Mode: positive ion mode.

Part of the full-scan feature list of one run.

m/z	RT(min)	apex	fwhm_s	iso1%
325.102	6.05	5.9e1	6	-
337.099	6.05	5.3e1	5	-
138.978	6.07	9.1e1	100	-
186.966	6.10	6.5e1	7	-
184.984	6.16	7.1e1	48	-
139.987	6.16	5.2e1	103	-
141.961	6.17	7.8e1	8	-
543.198	6.17	5.4e1	6	-
186.954	6.21	5.3e1	11	-
145.955	6.26	6.8e1	11	-
207.066	6.26	3.7e1	8	-
125.964	6.27	4.3e1	82	-
342.262	6.33	3.5e1	6	-
117.960	6.36	1.2e2	342	-
599.126	6.38	5.7e1	7	37
154.967	6.38	4.2e1	24	-
543.200	6.39	1.9e2	10	27
525.193	6.39	1.2e2	6	-
191.141	6.41	5.5e1	5	18
408.987	6.41	5.1e1	8	-
186.967	6.43	8.1e1	14	-
139.984	6.43	4.1e1	7	-
160.079	6.43	4.1e1	7	-
182.963	6.43	3.5e1	10	-
140.951	6.46	6.7e1	93	-
146.064	6.48	7.5e1	6	-
111.018	6.55	1.4e2	6	-
158.961	6.56	1.2e2	309	-
141.958	6.56	8.7e1	98	-
112.016	6.56	5.0e1	10	-
160.075	6.60	2.6e2	6	-
140.990	6.61	8.2e1	39	-
206.066	6.75	1.7e2	6	-
154.966	6.75	4.5e1	16	-
125.964	6.82	4.4e1	7	-
141.957	6.84	8.2e1	10	-
137.964	6.84	6.6e1	131	-
154.966	6.84	4.8e1	14	-
186.981	6.85	4.4e1	12	-
338.005	6.87	6.9e1	7	-
207.062	6.89	5.6e2	6	-
238.081	6.89	2.2e2	7	-
237.074	6.89	1.5e2	7	-
208.068	6.89	9.0e1	5	-
111.017	6.92	9.8e1	8	-
112.015	6.92	4.2e1	7	-
115.964	6.97	2.5e2	404	-
141.959	6.97	8.6e1	18	-
138.979	6.99	8.4e1	135	-
140.955	6.99	6.3e1	14	-
101.965	7.01	5.8e1	33	-
130.064	7.02	1.0e2	5	-
134.058	7.02	4.3e1	6	-
154.968	7.07	4.2e1	21	-
111.017	7.12	1.2e2	9	-
186.969	7.12	7.5e1	10	-
139.988	7.12	5.3e1	35	-
184.984	7.21	7.6e1	103	-
125.964	7.21	4.5e1	22	-
140.988	7.24	7.4e1	9	-
187.925	7.26	3.8e1	52	-
112.015	7.28	5.0e1	17	-
145.953	7.36	8.6e1	89	-
143.959	7.46	1.7e2	565	10
220.079	7.65	4.2e2	9	15
111.018	7.67	1.6e2	4	-
112.015	7.67	5.9e1	5	-
101.965	7.74	5.6e1	228	-
140.952	7.82	7.3e1	32	-
133.975	7.82	5.5e1	49	-
187.927	7.82	3.9e1	4	-
101.008	7.96	5.5e1	121	-
141.957	8.01	8.8e1	15	-
141.958	8.03	9.7e1	134	-
111.018	8.04	1.6e2	10	-
521.113	8.04	6.5e1	7	-
112.015	8.04	5.9e1	10	-
408.988	8.06	6.7e1	5	-
482.215	8.06	4.9e1	15	-
137.963	8.13	6.1e1	93	-
408.984	8.18	7.3e1	13	-
518.107	8.18	4.1e1	15	-
111.017	8.25	1.7e2	4	-
112.015	8.25	7.3e1	4	-
101.506	8.25	7.0e1	527	-
187.925	8.26	3.7e1	20	-
336.023	8.47	1.1e2	14	-
338.015	8.48	6.9e1	11	-
234.092	8.50	1.4e3	11	22
184.984	8.52	7.2e1	58	-
139.986	8.62	5.5e1	80	-
142.987	8.65	3.8e1	8	-
187.924	8.67	3.9e1	28	-
177.077	8.76	5.4e1	6	-
140.951	8.79	7.4e1	30	-
154.968	8.86	3.9e1	9	-
160.074	8.88	4.3e2	12	18
111.017	8.88	1.9e2	10	-
177.076	8.88	7.5e1	5	-
192.099	8.88	5.3e1	10	-
